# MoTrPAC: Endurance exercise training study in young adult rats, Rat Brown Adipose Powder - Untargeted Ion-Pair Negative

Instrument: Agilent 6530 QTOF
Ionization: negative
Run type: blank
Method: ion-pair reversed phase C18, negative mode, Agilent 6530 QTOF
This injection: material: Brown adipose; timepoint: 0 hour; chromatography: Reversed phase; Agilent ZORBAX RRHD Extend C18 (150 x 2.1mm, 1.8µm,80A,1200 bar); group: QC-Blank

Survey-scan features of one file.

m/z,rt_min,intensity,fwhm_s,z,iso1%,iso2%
212.918,1.17,1.3e3,7,-,-,-
296.185,1.17,1.3e3,6,-,-,-
399.984,1.17,1.2e3,4,-,-,-
510.935,1.19,2.4e3,5,-,-,-
117.929,1.19,2.2e3,6,-,-,-
368.153,1.19,2.1e3,6,-,-,-
100.933,1.19,1.6e3,7,-,-,-
327.037,1.19,1.5e3,4,-,-,-
354.942,1.19,1.4e3,4,-,-,-
384.148,1.19,1.3e3,5,-,-,-
512.934,1.19,1.3e3,4,-,-,-
99.926,1.20,2.5e3,5,-,-,-
394.960,1.20,2.2e3,6,-,-,-
370.917,1.20,1.3e3,5,-,-,-
982.018,1.20,1.3e3,45,-,-,-
232.081,1.24,2.0e3,5,-,-,-
237.082,1.24,1.7e3,3,-,-,-
270.942,1.24,1.7e3,11,-,-,-
249.099,1.24,1.4e3,4,-,-,-
107.045,1.25,3.6e3,6,-,-,-
214.181,1.25,3.5e3,8,-,-,-
306.107,1.25,2.6e3,4,-,-,-
263.005,1.25,2.2e3,5,-,-,-
308.068,1.27,1.7e3,6,-,-,-
132.068,1.27,1.4e3,4,-,-,-
436.073,1.27,1.4e3,7,-,-,-
204.943,1.34,1.9e3,4,-,-,-
260.861,1.34,1.4e3,5,-,-,-
159.939,1.39,1.6e3,9,-,-,-
524.086,1.39,1.3e3,9,-,-,-
214.181,1.40,3.9e3,7,-,-,-
399.322,1.40,1.6e3,17,-,-,-
475.968,1.40,1.4e3,9,-,-,-
127.001,1.40,1.2e3,6,-,-,-
297.050,1.42,3.6e3,7,-,-,-
367.098,1.42,2.9e3,9,-,-,-
403.068,1.42,2.9e3,9,-,-,-
479.053,1.42,2.5e3,11,-,-,-
360.076,1.42,2.3e3,6,-,-,-
625.063,1.42,1.8e3,9,-,-,-
455.039,1.44,3.5e3,8,-,-,-
519.070,1.44,2.9e3,12,-,-,-
132.924,1.44,2.7e3,11,-,-,-
237.029,1.44,2.5e3,10,-,-,-
567.073,1.44,2.5e3,9,-,-,-
441.127,1.44,2.4e3,4,-,-,-
523.130,1.44,2.4e3,5,-,-,-
265.166,1.44,2.2e3,4,-,-,-
661.032,1.44,2.1e3,8,-,-,-
545.050,1.44,2.1e3,8,-,-,-
115.921,1.44,2.1e3,7,-,-,-
599.116,1.44,2.1e3,5,-,-,-
449.100,1.44,2.0e3,8,-,-,-
681.118,1.44,2.0e3,4,-,-,-
643.061,1.44,1.9e3,10,-,-,-
637.027,1.44,1.8e3,8,-,-,-
701.049,1.44,1.8e3,10,-,-,-
605.132,1.44,1.6e3,5,-,-,-
296.185,1.44,1.6e3,9,-,-,-
484.973,1.44,1.4e3,10,-,-,-
585.045,1.44,1.4e3,9,-,-,-
499.141,1.44,1.4e3,4,-,-,-
278.074,1.44,1.3e3,7,-,-,-
547.144,1.44,1.3e3,4,-,-,-
219.977,1.44,1.2e3,7,-,-,-
613.023,1.44,1.2e3,8,-,-,-
485.070,1.45,3.6e3,9,-,-,-
61.989,1.45,3.3e3,7,-,-,-
561.059,1.45,2.9e3,10,-,-,-
100.933,1.45,2.4e3,7,-,-,-
497.023,1.45,2.4e3,6,-,-,-
285.094,1.45,2.3e3,6,-,-,-
573.009,1.45,2.3e3,9,-,-,-
368.153,1.45,2.0e3,43,-,-,-
955.970,1.45,1.5e3,38,-,-,-
683.073,1.45,1.4e3,8,-,-,-
649.077,1.45,1.4e3,10,-,-,-
384.149,1.45,1.3e3,24,-,-,-
606.982,1.45,1.3e3,23,-,-,-
402.974,1.45,1.3e3,7,-,-,-
415.017,1.45,1.3e3,8,-,-,-
619.045,1.47,3.1e3,11,-,-,-
579.027,1.47,2.5e3,11,-,-,-
601.072,1.47,2.2e3,11,-,-,-
672.978,1.47,2.0e3,10,-,-,-
397.051,1.47,1.5e3,6,-,-,-
625.053,1.47,1.4e3,9,-,-,-
621.039,1.49,1.9e3,6,-,-,-
678.985,1.49,1.6e3,9,-,-,-
202.987,1.50,1.5e3,19,-,-,-
212.917,1.50,1.2e3,8,-,-,-
680.964,1.52,2.7e3,18,-,-,-
536.923,1.52,1.7e3,12,-,-,-
470.878,1.52,1.6e3,8,-,-,-
802.985,1.52,1.6e3,9,-,-,-
682.961,1.52,1.4e3,14,-,-,-
345.008,1.52,1.3e3,16,-,-,-
594.987,1.52,1.3e3,12,-,-,-
245.035,1.54,1.8e3,29,-,-,-
560.959,1.54,1.8e3,11,-,-,-
